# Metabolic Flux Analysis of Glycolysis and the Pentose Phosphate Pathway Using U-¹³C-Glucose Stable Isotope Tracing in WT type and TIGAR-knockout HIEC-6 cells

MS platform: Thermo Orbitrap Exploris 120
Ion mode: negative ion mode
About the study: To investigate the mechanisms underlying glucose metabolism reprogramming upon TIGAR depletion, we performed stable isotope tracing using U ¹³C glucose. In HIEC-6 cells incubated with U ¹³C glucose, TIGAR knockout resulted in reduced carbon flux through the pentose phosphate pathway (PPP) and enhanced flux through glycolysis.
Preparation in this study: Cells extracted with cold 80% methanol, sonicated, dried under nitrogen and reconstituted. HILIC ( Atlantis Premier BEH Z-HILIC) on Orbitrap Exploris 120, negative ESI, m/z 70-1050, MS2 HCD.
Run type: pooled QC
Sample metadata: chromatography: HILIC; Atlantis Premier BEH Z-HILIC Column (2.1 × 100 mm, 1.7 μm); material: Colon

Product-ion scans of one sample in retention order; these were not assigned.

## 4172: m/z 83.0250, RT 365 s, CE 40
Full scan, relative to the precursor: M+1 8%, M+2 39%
83.0251:1000, 68.0016:59

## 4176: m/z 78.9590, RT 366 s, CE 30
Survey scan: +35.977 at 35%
79.0176:6, 78.9591:1000, 78.9190:41

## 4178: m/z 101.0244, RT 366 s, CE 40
94.0143:1000

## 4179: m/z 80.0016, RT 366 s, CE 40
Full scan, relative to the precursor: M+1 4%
80.0016:1000, 77.9766:25, 55.2557:22

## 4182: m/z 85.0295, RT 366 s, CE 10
85.0296:73, 85.0044:746, 84.9908:1000, 84.9514:161

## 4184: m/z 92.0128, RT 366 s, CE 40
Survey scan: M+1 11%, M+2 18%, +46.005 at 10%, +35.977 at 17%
81.0570:266, 66.0101:911, 65.0147:1000

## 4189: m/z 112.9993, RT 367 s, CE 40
112.9996:504, 95.9415:69, 68.9958:1000

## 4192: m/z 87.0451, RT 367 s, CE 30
87.0455:1000, 71.1188:305, 59.8909:373, 58.5172:303

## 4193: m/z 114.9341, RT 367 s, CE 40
114.9342:1000, 99.9258:21, 97.9313:220, 84.9387:15, 71.0138:39

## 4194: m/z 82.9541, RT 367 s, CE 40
82.9543:1000, 66.0156:38, 50.9682:40

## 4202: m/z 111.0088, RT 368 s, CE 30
111.0105:1000, 105.0066:497

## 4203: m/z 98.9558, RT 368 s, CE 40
98.9561:1000, 81.9532:25, 59.0139:6

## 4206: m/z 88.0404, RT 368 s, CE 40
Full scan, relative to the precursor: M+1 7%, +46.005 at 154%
88.0404:1000, 82.1602:68

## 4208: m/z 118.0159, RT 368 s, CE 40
118.0158:605, 100.9259:1000, 90.0099:162, 74.0247:63, 66.0098:43

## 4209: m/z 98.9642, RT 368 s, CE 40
98.9645:1000, 81.9533:163

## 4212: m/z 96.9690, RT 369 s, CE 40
79.9574:1000, 78.9591:912

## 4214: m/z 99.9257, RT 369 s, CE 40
99.9259:1000, 97.7013:20

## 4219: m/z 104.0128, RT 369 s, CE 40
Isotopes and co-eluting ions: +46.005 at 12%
104.0128:1000, 80.7685:60, 72.6632:62, 61.0761:53, 58.6000:51

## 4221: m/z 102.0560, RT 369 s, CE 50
102.0562:1000, 90.7603:614, 52.3496:673

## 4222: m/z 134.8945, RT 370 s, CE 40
134.8947:1000, 108.0316:11, 99.9258:43, 93.0207:10, 66.0098:20

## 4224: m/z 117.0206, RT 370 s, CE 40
117.0209:106, 99.9260:1000

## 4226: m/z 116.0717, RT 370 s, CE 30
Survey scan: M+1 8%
116.0719:513, 99.9258:1000

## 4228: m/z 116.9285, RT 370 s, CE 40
100.9259:1000, 90.0097:146, 74.0247:44, 66.0097:26

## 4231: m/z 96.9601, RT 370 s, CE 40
96.9603:1000, 79.9575:30, 78.9590:449

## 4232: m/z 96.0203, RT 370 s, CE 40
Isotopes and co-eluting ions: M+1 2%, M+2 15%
96.0204:1000, 78.9592:417, 64.0804:23

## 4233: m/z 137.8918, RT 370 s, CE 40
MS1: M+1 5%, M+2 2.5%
137.8918:1000, 121.3489:18, 107.9128:23, 101.3235:18, 100.9258:35, 69.2593:18

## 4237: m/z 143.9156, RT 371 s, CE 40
143.9161:168, 142.1696:34, 117.0208:107, 99.9257:1000, 90.0095:53, 61.9884:103

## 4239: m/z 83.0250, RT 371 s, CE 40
83.0252:1000, 79.0695:48

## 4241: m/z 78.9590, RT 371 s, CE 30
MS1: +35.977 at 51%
79.0177:11, 78.9591:1000, 78.9189:64

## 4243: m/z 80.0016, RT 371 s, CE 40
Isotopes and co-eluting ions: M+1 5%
80.0017:1000, 73.5795:27, 72.3115:24, 53.0175:26

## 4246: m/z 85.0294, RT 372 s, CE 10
85.0297:1000, 51.9510:313

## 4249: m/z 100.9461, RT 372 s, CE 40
100.9462:1000, 80.9256:32, 73.0295:37, 71.0467:33

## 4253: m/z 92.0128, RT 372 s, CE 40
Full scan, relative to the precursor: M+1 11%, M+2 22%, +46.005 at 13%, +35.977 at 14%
66.0098:1000, 65.0147:594

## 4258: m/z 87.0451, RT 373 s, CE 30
87.0454:1000, 53.3794:340, 50.2232:350

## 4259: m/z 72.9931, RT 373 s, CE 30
72.9932:1000, 61.2380:511

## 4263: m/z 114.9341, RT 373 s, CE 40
114.9342:1000, 99.9258:8, 97.9314:214, 92.9260:5, 84.9386:13, 71.0139:33

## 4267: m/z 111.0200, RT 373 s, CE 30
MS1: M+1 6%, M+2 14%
111.0315:335, 111.0204:1000, 111.0101:299, 111.0004:259

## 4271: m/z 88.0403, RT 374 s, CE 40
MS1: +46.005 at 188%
88.0404:1000, 77.9952:57, 75.5240:69, 59.1320:55

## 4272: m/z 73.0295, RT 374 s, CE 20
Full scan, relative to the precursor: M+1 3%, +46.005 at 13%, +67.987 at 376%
56.8358:1000

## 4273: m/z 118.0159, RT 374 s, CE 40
118.0160:339, 101.9245:28, 100.9260:1000, 90.0096:116, 74.0248:36

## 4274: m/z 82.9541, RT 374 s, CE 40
82.9543:1000, 73.9733:36

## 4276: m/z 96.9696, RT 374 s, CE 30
96.9696:665, 78.9591:1000

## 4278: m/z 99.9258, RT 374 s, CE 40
99.9259:1000, 84.5576:21, 69.1177:17, 58.5485:19, 54.0905:16, 51.9818:21

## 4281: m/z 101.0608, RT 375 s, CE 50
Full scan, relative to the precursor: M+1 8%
101.0608:1000, 83.9987:59

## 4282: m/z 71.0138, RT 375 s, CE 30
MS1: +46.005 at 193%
71.0140:1000, 50.2144:295

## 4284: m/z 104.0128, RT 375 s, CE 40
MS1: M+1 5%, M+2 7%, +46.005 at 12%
104.0128:1000, 67.8377:55, 54.9132:54, 54.7625:65, 50.3492:56

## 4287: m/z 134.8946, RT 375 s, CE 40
134.8949:1000, 108.0318:15, 99.9259:41, 93.0208:16, 66.0098:27

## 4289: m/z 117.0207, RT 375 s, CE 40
117.0208:131, 99.9259:1000

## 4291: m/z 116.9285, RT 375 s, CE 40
100.9259:1000, 96.7642:23, 90.0097:76, 74.0248:59

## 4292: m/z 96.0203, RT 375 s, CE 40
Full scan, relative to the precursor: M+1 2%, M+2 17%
96.0205:1000, 78.9590:245

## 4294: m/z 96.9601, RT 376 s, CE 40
96.9602:684, 78.9591:1000

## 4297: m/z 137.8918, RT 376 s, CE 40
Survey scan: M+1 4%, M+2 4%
137.8919:1000, 100.9255:33

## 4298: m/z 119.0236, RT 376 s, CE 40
101.9240:903, 101.0068:116, 94.9809:243, 93.0208:203, 92.0129:260, 76.9700:805,
66.0098:1000, 65.0147:102, 60.9753:96

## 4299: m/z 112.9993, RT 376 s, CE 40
112.9995:467, 68.9957:1000

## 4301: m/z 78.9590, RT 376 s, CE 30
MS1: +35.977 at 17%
78.9590:1000, 78.9190:13

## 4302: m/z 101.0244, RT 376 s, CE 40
101.0248:719, 59.0141:1000

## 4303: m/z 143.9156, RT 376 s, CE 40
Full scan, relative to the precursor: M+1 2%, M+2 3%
143.9158:150, 127.9288:29, 117.0211:115, 99.9259:1000

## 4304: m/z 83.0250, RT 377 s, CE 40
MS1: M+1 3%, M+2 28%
83.0251:1000, 68.0017:75

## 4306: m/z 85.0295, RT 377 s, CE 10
85.0481:32, 85.0296:174, 85.0044:1000, 84.9907:561, 84.9512:240

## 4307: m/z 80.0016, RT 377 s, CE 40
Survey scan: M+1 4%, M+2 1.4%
80.0016:1000, 60.4054:23, 51.4868:22, 51.2212:22

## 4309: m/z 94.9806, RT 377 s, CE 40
94.9806:1000, 76.9700:997

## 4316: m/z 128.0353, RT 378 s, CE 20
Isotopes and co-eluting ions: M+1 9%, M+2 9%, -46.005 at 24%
128.0355:1000, 123.0275:27, 90.3797:25, 78.3945:25, 65.8609:25

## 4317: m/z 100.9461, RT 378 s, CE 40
100.9462:1000, 81.0911:43, 75.9060:50, 73.0295:53

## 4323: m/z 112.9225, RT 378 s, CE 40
112.9224:225, 97.0358:70, 68.9958:1000

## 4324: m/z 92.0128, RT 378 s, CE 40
66.0099:1000, 65.0147:801

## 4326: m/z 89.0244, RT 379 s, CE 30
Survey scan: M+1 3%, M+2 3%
89.0245:1000, 74.9804:23, 73.3992:23

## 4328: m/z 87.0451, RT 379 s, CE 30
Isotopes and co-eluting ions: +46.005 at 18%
87.0455:1000, 82.9999:287, 52.9522:259

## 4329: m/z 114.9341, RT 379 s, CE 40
114.9341:1000, 99.9258:28, 97.9314:235, 84.9386:30, 71.0138:64

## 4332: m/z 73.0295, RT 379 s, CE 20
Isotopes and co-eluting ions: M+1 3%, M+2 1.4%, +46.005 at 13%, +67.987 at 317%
58.9473:1000

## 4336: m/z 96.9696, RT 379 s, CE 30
96.9697:650, 78.9592:1000

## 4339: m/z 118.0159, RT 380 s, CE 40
118.0161:599, 100.9261:1000, 90.0098:193, 74.0250:33, 66.0100:39

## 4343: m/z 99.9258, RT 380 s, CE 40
99.9258:1000, 72.9006:22, 54.5284:25

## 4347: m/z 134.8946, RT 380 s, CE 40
134.8948:1000, 108.0317:12, 99.9259:41, 93.0207:15, 66.0098:22

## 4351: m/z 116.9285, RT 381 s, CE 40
116.9284:31, 100.9259:1000, 90.0097:72, 74.0247:58
